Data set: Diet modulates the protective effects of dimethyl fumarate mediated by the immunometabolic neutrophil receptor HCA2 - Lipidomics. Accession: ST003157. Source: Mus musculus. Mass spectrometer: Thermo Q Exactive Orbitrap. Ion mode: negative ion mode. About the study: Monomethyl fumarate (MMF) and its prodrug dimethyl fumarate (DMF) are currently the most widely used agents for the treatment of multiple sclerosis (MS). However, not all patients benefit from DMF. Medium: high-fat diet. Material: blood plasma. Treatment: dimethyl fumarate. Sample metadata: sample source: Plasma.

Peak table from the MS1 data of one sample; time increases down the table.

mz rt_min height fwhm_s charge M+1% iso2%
1265.599 14.71 6.1e5 10 1 61 18
982.539 14.71 4.4e5 10 - - -
1333.587 14.71 3.4e5 25 1 72 -
1401.575 14.71 2.2e5 22 1 76 -
1469.561 14.71 1.8e5 11 - - -
1537.554 14.71 8.2e4 16 - - -
758.608 14.71 7.2e4 19 - - -
1197.612 14.76 8.2e5 25 - - -
1591.248 14.76 5.7e5 10 1 92 61
2010.282 14.76 5.0e5 19 1 111 82
2756.955 14.76 3.8e5 12 - - -
2078.274 14.76 3.3e5 18 1 75 77
1075.655 14.76 3.2e5 19 - - -
824.663 14.76 3.0e5 16 - - -
936.631 14.76 2.9e5 22 1 59 -
1051.609 14.76 2.5e5 22 - - -
704.561 14.76 2.4e5 16 - - -
1199.617 14.76 2.2e5 22 - - -
1143.641 14.76 2.0e5 22 - - -
842.629 14.76 1.6e5 16 - - -
1055.623 14.76 1.6e5 22 - - -
1211.631 14.76 1.6e5 28 - - -
1279.615 14.76 1.3e5 25 - - -
1146.613 14.76 1.3e5 19 - - -
1123.609 14.76 1.3e5 22 - - -
1187.583 14.76 1.3e5 28 - - -
872.638 14.76 1.1e5 10 - - -
1105.663 14.76 1.0e5 19 - - -
362.166 14.76 9.4e4 30 - - -
1191.595 14.76 8.7e4 21 - - -
1079.630 14.76 8.6e4 19 - - -
1942.297 14.81 8.4e5 18 1 112 57
939.679 14.81 7.8e5 18 1 52 17
874.666 14.81 6.4e5 18 1 35 -
2687.975 14.81 6.1e5 12 1 80 -
901.703 14.81 5.9e5 14 1 55 -
915.634 14.81 5.8e5 19 1 51 39
2620.990 14.81 5.4e5 14 1 54 -
2484.020 14.81 5.3e5 12 - - -
2550.999 14.81 4.4e5 12 1 147 -
1003.605 14.81 4.1e5 14 1 86 21
1007.666 14.81 3.8e5 19 1 56 -
1002.603 14.81 3.0e5 14 - - -
983.620 14.81 2.9e5 22 - - -
512.799 14.81 2.7e5 12 - - -
987.633 14.81 2.2e5 14 - - -
1682.322 14.81 2.2e5 12 1 75 -
2823.942 14.81 2.2e5 12 - - -
802.563 14.81 2.1e5 114 - - -
1071.592 14.81 1.9e5 14 1 74 -
1820.331 14.81 1.6e5 12 - - -
969.689 14.81 1.4e5 19 1 77 -
865.643 14.81 1.3e5 12 - - -
1797.303 14.81 1.3e5 15 - - -
2690.969 14.81 1.2e5 12 - - -
1070.588 14.81 8.8e4 16 - - -
2295.569 14.85 8.1e5 12 1 175 107
920.676 14.85 6.1e5 21 1 68 -
1679.112 14.85 5.0e5 12 2 102 -
1644.617 14.85 4.5e5 12 2 152 -
1610.619 14.85 4.5e5 12 2 220 -
1204.283 14.85 4.4e5 12 2 140 -
1576.627 14.85 4.4e5 12 2 163 -
1238.276 14.85 4.2e5 15 2 117 -
1713.605 14.85 4.1e5 12 - - -
293.176 14.85 3.9e5 23 - - -
2363.559 14.85 3.6e5 12 1 130 -
742.540 14.85 3.1e5 12 - - -
2119.432 14.85 2.9e5 12 - - -
1646.622 14.85 2.8e5 12 - - -
1524.914 14.85 2.5e5 12 - - -
1890.234 14.85 2.4e5 16 - - -
942.653 14.85 2.4e5 19 1 55 -
1747.598 14.85 2.4e5 12 - - -
1010.638 14.85 2.3e5 19 1 48 -
2146.256 14.85 1.4e5 14 1 172 -
1139.581 14.85 1.3e5 22 - - -
1730.315 14.85 1.3e5 15 - - -
1037.678 14.85 1.2e5 16 - - -
909.644 14.85 1.0e5 14 - - -
840.659 14.91 8.5e5 12 1 53 -
1618.877 14.91 5.6e5 18 1 112 53
1466.910 14.91 4.7e5 12 1 97 -
794.651 14.91 4.1e5 12 - - -
1272.270 14.91 3.2e5 12 2 130 -
618.583 14.91 3.0e5 12 - - -
1747.098 14.91 3.0e5 12 - - -
798.566 14.91 2.7e5 12 1 65 -
874.595 14.91 2.2e5 23 - - -
1992.224 14.91 2.1e5 12 - - -
1306.263 14.91 2.0e5 15 2 166 -
1686.866 14.91 1.9e5 15 1 87 -
1076.657 14.91 1.8e5 19 - - -
1119.594 14.91 1.7e5 27 - - -
1078.625 14.91 1.6e5 22 - - -
1340.760 14.91 1.6e5 15 - - -
985.623 14.91 1.5e5 33 - - -
1144.644 14.91 1.3e5 27 - - -
1280.620 14.91 8.0e4 16 - - -
361.163 14.95 4.6e5 33 - - -
